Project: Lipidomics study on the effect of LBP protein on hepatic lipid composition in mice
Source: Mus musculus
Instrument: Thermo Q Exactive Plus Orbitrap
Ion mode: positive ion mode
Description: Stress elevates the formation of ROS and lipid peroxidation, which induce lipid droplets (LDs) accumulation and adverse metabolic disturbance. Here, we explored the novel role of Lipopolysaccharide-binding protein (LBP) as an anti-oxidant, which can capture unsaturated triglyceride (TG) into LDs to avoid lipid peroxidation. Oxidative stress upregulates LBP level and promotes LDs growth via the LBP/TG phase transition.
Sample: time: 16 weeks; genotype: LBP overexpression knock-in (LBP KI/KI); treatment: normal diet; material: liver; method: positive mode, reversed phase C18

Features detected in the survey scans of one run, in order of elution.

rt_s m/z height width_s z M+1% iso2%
33 874.7898 5.8e5 7 1 59 -
33 877.8086 4.4e5 7 1 50 -
33 902.8209 3.8e5 5 1 64 -
33 904.8353 3.2e5 5 - - -
33 758.5732 2.5e5 4 - - -
33 760.5881 2.4e5 7 - - -
33 848.7740 2.0e5 7 1 62 -
33 900.8053 1.8e5 7 1 73 -
33 786.6042 1.7e5 7 - - -
33 897.7331 1.6e5 7 - - -
33 872.7743 1.6e5 5 - - -
33 853.7308 1.3e5 4 - - -
33 379.0152 8.9e4 5 - - -
37 304.8962 1.1e5 50 - - -
38 294.8797 1.1e5 50 - - -
42 876.8050 1.1e6 6 1 56 25
42 874.7900 8.5e5 6 1 56 -
42 881.7605 6.1e5 6 1 58 21
42 902.8213 4.4e5 7 1 75 -
42 879.7457 4.3e5 7 1 65 -
42 904.8358 4.2e5 6 1 57 25
42 900.8055 2.7e5 6 1 74 -
42 848.7740 2.6e5 7 1 69 -
42 872.7743 2.5e5 6 1 54 -
42 850.7892 2.2e5 6 1 56 -
42 897.7334 1.8e5 6 - - -
42 877.7333 1.5e5 7 1 60 -
42 853.7294 1.5e5 7 1 71 -
42 907.7764 1.5e5 6 1 54 -
42 852.8042 1.4e5 7 1 56 -
42 905.7616 1.3e5 7 - - -
42 898.7900 1.3e5 6 1 75 -
42 855.7448 1.3e5 6 - - -
42 846.7581 1.2e5 11 - - -
42 895.7176 1.1e5 8 1 75 -
42 824.7745 1.1e5 6 - - -
42 928.8358 1.1e5 8 - - -
42 851.7154 8.2e4 7 - - -
44 228.1062 1.4e5 7 - - -
46 242.1218 7.1e4 11 - - -
48 758.5731 1.2e5 11 - - -
48 258.0989 1.1e5 7 - - -
48 760.5879 1.1e5 12 1 53 -
48 782.5730 7.8e4 11 - - -
51 900.8049 1.4e5 8 - - -
52 589.1315 6.6e5 5 - - -
52 903.8238 1.6e5 8 - - -
53 690.2175 1.7e6 11 1 34 -
53 239.2257 8.4e5 8 - - -
53 712.2903 7.1e5 5 - - -
53 1355.4384 6.7e5 5 - - -
53 905.8400 1.6e5 8 - - -
53 490.8194 1.1e5 11 - - -
55 1188.4296 1.7e6 6 1 57 22
55 612.1845 1.0e6 9 1 28 -
55 1009.3497 1.0e6 6 1 37 -
55 431.1425 7.0e5 7 - - -
55 1171.4044 6.9e5 5 1 54 -
55 362.0872 6.4e5 6 - - -
55 1350.4826 5.4e5 5 - - -
55 284.1000 2.8e5 7 - - -
55 613.2853 2.4e5 5 - - -
55 991.3413 2.4e5 6 - - -
56 450.1294 1.7e6 7 - - -
56 792.2469 1.4e6 8 1 25 -
56 223.1185 1.2e6 8 - - -
56 594.2262 9.3e5 7 1 29 -
56 666.2483 8.7e5 8 - - -
56 864.3223 8.6e5 6 1 31 -
56 300.1457 7.5e5 6 - - -
56 846.3108 5.8e5 7 - - -
56 432.1730 5.7e5 6 - - -
56 210.0804 5.3e5 5 - - -
56 756.2804 4.2e5 7 - - -
56 1156.3468 3.8e5 7 - - -
56 204.0874 3.4e5 9 - - -
56 285.0842 3.2e5 7 - - -
56 343.1249 3.2e5 9 - - -
56 1134.3662 2.9e5 4 - - -
56 460.2045 2.8e5 4 - - -
56 536.2205 2.7e5 8 - - -
56 496.2747 2.4e5 9 - - -
56 917.2606 2.4e5 6 - - -
57 649.2215 1.7e6 8 1 34 -
57 559.1527 1.5e6 4 - - -
57 795.2417 1.3e6 7 1 39 -
57 227.0437 1.2e6 4 - - -
57 417.2473 1.1e6 6 - - -
57 1047.3059 9.2e5 7 - - -
57 323.0401 8.3e5 6 - - -
57 274.0865 7.7e5 6 - - -
57 359.2049 5.9e5 4 - - -
57 261.1454 5.8e5 4 - - -
57 531.3121 5.6e5 8 - - -
57 636.2740 5.4e5 8 - - -
57 210.1344 5.3e5 9 - - -
57 885.2515 5.2e5 9 1 46 -
57 324.1301 5.1e5 8 - - -
57 755.2082 4.9e5 6 - - -
57 811.2155 4.8e5 6 - - -
57 514.2855 4.3e5 7 - - -
57 218.1396 3.7e5 9 - - -
57 289.0926 3.7e5 11 - - -
57 836.2110 3.6e5 11 - - -
57 310.1772 3.4e5 9 - - -
57 220.1188 3.3e5 7 - - -
58 427.1102 1.5e6 5 - - -
58 233.0642 1.3e6 6 - - -
58 575.1270 1.1e6 3 - - -
58 462.2690 1.1e6 8 1 38 -
58 723.1983 1.0e6 7 - - -
58 205.0691 1.0e6 6 - - -
58 668.1505 9.3e5 8 - - -
58 469.0985 9.1e5 6 - - -
58 332.0976 8.9e5 5 - - -
58 674.1585 7.8e5 8 - - -
58 248.1502 7.4e5 8 - - -
58 652.1763 7.2e5 8 1 45 -
58 649.1628 7.1e5 5 - - -
58 814.2285 6.5e5 7 - - -
58 364.1227 6.4e5 8 - - -
58 490.1221 6.2e5 8 - - -
58 1209.3590 6.1e5 8 1 55 -
58 270.0498 6.1e5 6 - - -
58 830.2015 5.7e5 7 - - -
58 406.1335 5.5e5 6 - - -
58 263.1109 5.5e5 6 - - -
58 204.1238 5.3e5 5 - - -
58 379.1226 5.3e5 6 - - -
58 557.1498 5.2e5 7 - - -
58 276.1451 4.7e5 8 - - -
58 385.1718 4.3e5 9 - - -
58 277.0905 4.1e5 7 - - -
58 306.1558 3.8e5 7 - - -
58 304.1765 3.7e5 8 - - -
58 262.1657 3.4e5 8 - - -
58 423.0658 3.2e5 9 - - -
58 205.0868 3.1e5 8 - - -
58 422.1076 3.0e5 6 - - -
58 453.3451 2.9e5 6 - - -
58 453.1245 2.7e5 6 - - -
58 388.2551 1.8e5 8 - - -
59 528.0783 1.6e6 6 1 25 -
59 690.1326 1.3e6 7 1 18 -
59 282.0497 1.1e6 7 - - -
59 512.1041 9.6e5 7 - - -
59 231.1213 8.7e5 7 - - -
59 301.5438 6.8e5 8 - - -
59 538.2833 6.3e5 7 - - -
59 852.1849 6.3e5 8 - - -
59 257.1482 6.2e5 5 - - -
59 266.0756 5.9e5 6 - - -
59 303.1789 5.9e5 8 - - -
59 209.1392 5.8e5 8 - - -
59 554.2570 5.8e5 10 - - -
59 249.0380 5.2e5 6 - - -
59 278.0660 5.0e5 6 - - -
59 232.1169 4.6e5 11 - - -
59 706.1062 4.3e5 6 - - -
59 601.0940 4.3e5 7 - - -
59 221.0194 4.2e5 6 - - -
59 439.0398 4.1e5 7 - - -
59 617.0676 3.7e5 5 - - -
59 506.0960 3.7e5 8 - - -
59 351.0701 3.2e5 6 - - -
59 585.1195 2.9e5 11 - - -
59 279.0486 2.7e5 6 - - -
59 296.1956 2.5e5 5 - - -
59 455.0142 1.9e5 8 - - -
59 265.0242 1.7e5 16 - - -
60 223.1551 1.5e6 6 - - -
60 219.0275 1.3e6 7 - - -
60 265.1128 9.8e5 30 - - -
60 464.2851 6.5e5 8 - - -
60 544.0525 5.3e5 7 - - -
60 881.7580 5.3e5 4 - - -
60 395.0965 5.1e5 8 - - -
60 323.0904 5.1e5 5 - - -
60 483.1130 4.5e5 8 - - -
60 312.1693 4.0e5 8 - - -
60 517.3328 3.9e5 9 - - -
60 348.9317 3.8e5 5 - - -
60 210.0899 2.9e5 6 - - -
60 543.1589 2.9e5 11 - - -
60 200.0691 2.9e5 6 - - -
60 427.0296 2.8e5 10 - - -
60 482.2961 2.7e5 8 - - -
60 867.6866 2.6e5 6 - - -
60 340.2606 2.6e5 6 - - -
61 237.1707 1.5e6 8 - - -
61 261.1110 1.1e6 8 - - -
61 380.0969 1.1e6 10 - - -
61 871.7170 8.3e5 5 - - -
61 870.7056 8.1e5 5 - - -
61 876.8028 8.0e5 6 1 52 -
61 201.9345 7.9e5 9 - - -
61 923.7490 7.7e5 5 1 66 -
61 873.7330 7.6e5 4 - - -
61 893.7028 7.3e5 5 1 88 -
61 874.7889 7.3e5 8 - - -
61 921.7332 6.9e5 4 1 71 -
61 845.7030 6.9e5 4 1 30 -
61 247.0953 5.9e5 8 - - -
61 281.1969 5.6e5 6 - - -
61 925.7603 5.4e5 4 - - -
61 295.2130 5.4e5 8 - - -
61 203.1512 5.1e5 20 - - -
61 326.1855 3.7e5 8 - - -
61 364.9060 3.0e5 7 - - -
61 459.0387 2.8e5 5 - - -
61 254.1736 2.7e5 5 - - -
61 267.1812 2.5e5 6 - - -
61 212.9583 1.9e5 7 - - -
63 273.1683 1.5e6 9 - - -
63 275.1266 1.4e6 12 1 12 -
63 423.0917 1.3e6 8 1 21 -
63 251.1865 1.2e6 8 - - -
63 333.1686 6.2e5 9 - - -
63 317.1946 6.0e5 8 - - -
63 319.1531 5.1e5 9 - - -
63 309.2282 5.1e5 10 - - -
63 218.2125 4.5e5 9 - - -
63 611.1229 3.7e5 14 - - -
63 305.1373 3.6e5 5 - - -
63 433.0948 3.3e5 9 - - -
63 437.2795 3.2e5 9 - - -
63 238.1215 2.6e5 8 - - -
63 301.1423 2.4e5 13 - - -
63 352.2584 2.4e5 5 - - -
63 266.1738 2.2e5 5 - - -
63 627.0974 2.2e5 11 - - -
63 585.1451 1.6e5 5 - - -
63 207.0152 1.5e5 20 - - -
63 236.0807 1.4e5 7 - - -
63 235.1703 1.4e5 46 - - -
64 289.1423 1.0e6 10 - - -
64 449.0688 5.3e5 13 - - -
64 368.2324 5.2e5 7 - - -
64 331.2103 4.9e5 10 - - -
64 226.1812 4.5e5 12 - - -
64 465.0431 3.8e5 12 - - -
64 282.1478 3.0e5 7 - - -
64 384.2971 2.6e5 8 - - -
64 381.3129 1.9e5 9 - - -
64 219.1753 1.8e5 18 - - -
64 241.9989 1.6e5 7 - - -
64 237.0840 1.1e5 8 - - -
64 283.2641 8.8e4 5 - - -
65 250.1788 6.3e5 8 - - -
65 265.2021 4.8e5 8 - - -
65 409.1639 3.1e5 8 - - -
65 277.2022 2.5e5 8 - - -
65 326.2548 2.5e5 8 - - -
65 222.9892 2.4e5 17 - - -
65 493.0951 1.9e5 13 - - -
65 225.1858 9.6e4 19 - - -
65 258.9006 9.1e4 16 - - -
67 347.1844 5.7e5 9 - - -
67 317.1161 2.2e5 17 - - -
67 419.2688 1.9e5 8 - - -
67 318.9006 1.2e5 12 - - -
67 352.2707 8.2e4 11 - - -
67 331.1532 7.3e4 8 - - -
68 228.1969 1.3e6 9 1 14 -
68 326.2104 1.1e6 11 1 18 -
68 303.1580 7.6e5 8 1 14 -
68 246.2439 5.4e5 9 - - -
68 479.3616 4.8e5 7 1 23 -
68 315.1579 4.0e5 8 - - -
68 474.2871 3.7e5 9 - - -
68 279.2180 3.5e5 9 - - -
68 287.1841 3.1e5 9 - - -
68 299.1842 2.7e5 8 - - -
68 282.2287 2.3e5 8 - - -
68 267.1238 2.3e5 11 - - -
68 350.2103 2.3e5 13 1 25 -
68 431.2194 2.1e5 7 - - -
68 340.2708 2.1e5 8 - - -
68 361.2001 1.7e5 8 - - -
68 789.4709 1.6e5 5 - - -
68 310.2367 1.5e5 8 - - -
68 294.2288 1.4e5 8 - - -
68 436.3188 1.3e5 8 - - -
68 211.1702 1.2e5 19 - - -
68 369.1708 1.2e5 9 - - -
68 286.9525 8.6e4 19 - - -
68 312.2544 8.3e4 23 - - -
68 239.1651 8.0e4 26 - - -
69 317.1737 7.0e5 8 1 14 -
69 414.2171 6.1e5 9 - - -
69 301.1997 3.2e5 8 - - -
69 488.3030 2.8e5 12 - - -
69 296.2442 2.5e5 8 - - -
69 313.1999 2.2e5 7 - - -
69 274.8743 1.4e5 12 - - -
69 664.4691 1.2e5 12 - - -
69 308.2443 1.1e5 9 - - -
69 227.2015 9.9e4 17 - - -
69 359.2419 8.8e4 5 - - -
69 369.2651 6.9e4 20 - - -
71 329.1735 3.4e5 7 - - -
71 421.3190 3.1e5 9 - - -
71 449.3505 2.3e5 8 - - -
71 518.3140 1.7e5 8 - - -
71 291.2176 1.5e5 8 - - -
71 354.2863 1.2e5 11 - - -
71 427.0779 1.2e5 44 - - -
71 324.2757 1.1e5 9 - - -
71 352.2260 1.0e5 15 - - -
71 281.1758 9.8e4 89 - - -
71 570.2491 9.6e4 9 - - -
71 212.8432 7.7e4 12 - - -
71 255.1967 7.2e4 169 - - -
71 251.2380 6.5e4 56 - - -
72 502.3184 6.3e5 9 1 29 -
72 400.2839 6.0e5 11 1 25 -
72 516.3347 3.9e5 9 - - -
72 331.1893 2.7e5 7 - - -
72 437.1953 1.9e5 15 1 41 -
72 459.2511 1.7e5 11 - - -
72 406.3542 1.6e5 9 - - -
72 302.9266 1.5e5 15 - - -
72 493.3425 1.4e5 12 - - -
72 867.3747 1.4e5 8 - - -
72 444.3102 1.1e5 5 - - -
72 283.2280 1.1e5 165 - - -
72 398.2427 9.1e4 8 - - -
72 328.2581 8.9e4 16 - - -
72 295.1915 8.9e4 18 - - -
72 263.2018 8.3e4 255 - - -
73 362.3277 1.5e6 11 1 21 -
73 384.3099 4.7e5 12 - - -
73 310.2597 2.2e5 11 - - -
73 281.1396 2.0e5 11 - - -
73 315.2161 1.1e5 12 - - -
73 366.2865 1.0e5 9 - - -
73 251.1652 6.8e4 56 - - -
75 426.3232 1.2e5 9 - - -
75 320.8709 9.6e4 18 - - -
75 306.1562 9.2e4 12 - - -
75 325.2022 7.2e4 35 - - -
76 356.2574 6.2e5 12 1 20 -
76 589.1316 1.0e5 44 - - -
76 334.2964 9.7e4 22 - - -
76 312.2312 9.0e4 9 - - -
76 751.1850 6.9e4 38 - - -
76 362.2915 6.6e4 49 - - -
77 230.2489 1.3e6 11 1 16 -
77 290.2702 3.8e5 11 - - -
77 316.2859 1.6e5 45 - - -
77 385.3134 1.0e5 12 - - -
77 294.1842 9.6e4 11 - - -
77 424.2840 9.4e4 9 - - -
79 340.2836 5.3e5 14 1 24 -
79 334.2154 2.6e5 23 - - -
79 308.0922 1.4e5 82 - - -
79 782.5727 1.1e5 14 - - -
79 438.3804 1.0e5 22 - - -
79 256.2283 8.2e4 10 - - -
80 288.2908 1.5e6 12 1 18 -
80 265.2174 1.3e5 457 - - -
80 385.2751 9.4e4 25 - - -
80 354.2415 8.3e4 10 - - -
80 437.3758 6.9e4 19 - - -
81 361.2751 1.0e6 12 1 26 5
81 286.3114 1.1e5 8 - - -
81 294.2441 1.1e5 23 - - -
81 852.8042 1.0e5 42 - - -
81 945.7311 9.3e4 8 - - -
81 348.9234 8.6e4 22 - - -
81 872.7720 7.9e4 14 - - -
83 621.3069 1.1e6 11 1 30 -
83 272.2595 2.5e5 11 - - -
83 659.2618 2.0e5 11 1 37 -
84 580.2826 6.0e5 10 1 34 -
84 643.2891 3.6e5 12 1 30 -
84 638.3337 3.0e5 11 1 36 -
84 244.2646 1.4e5 15 - - -
84 681.2452 9.9e4 11 - - -
86 570.2852 9.4e5 15 1 32 7
86 603.2963 3.9e5 12 - - -
86 337.2749 1.6e5 16 - - -
86 304.2858 9.6e4 11 - - -
86 406.2733 9.3e4 16 - - -
86 597.3070 8.4e4 10 - - -
86 544.3329 8.2e4 7 - - -
87 546.2852 7.5e5 15 1 29 7
87 556.2825 3.7e5 11 1 31 -
87 290.2853 3.5e5 10 1 23 -
87 336.2312 2.8e5 15 1 23 -
87 564.3089 1.3e5 10 1 37 -
87 592.2676 9.9e4 18 1 38 -
87 665.2708 9.0e4 11 - - -
88 368.3162 8.9e4 23 - - -
88 390.3593 7.8e4 10 - - -
88 388.2553 6.5e4 34 - - -
90 518.3267 8.5e5 12 1 31 8
90 346.3329 3.0e5 12 1 26 -
90 500.2796 1.6e5 14 1 32 -
90 540.3084 1.4e5 15 - - -
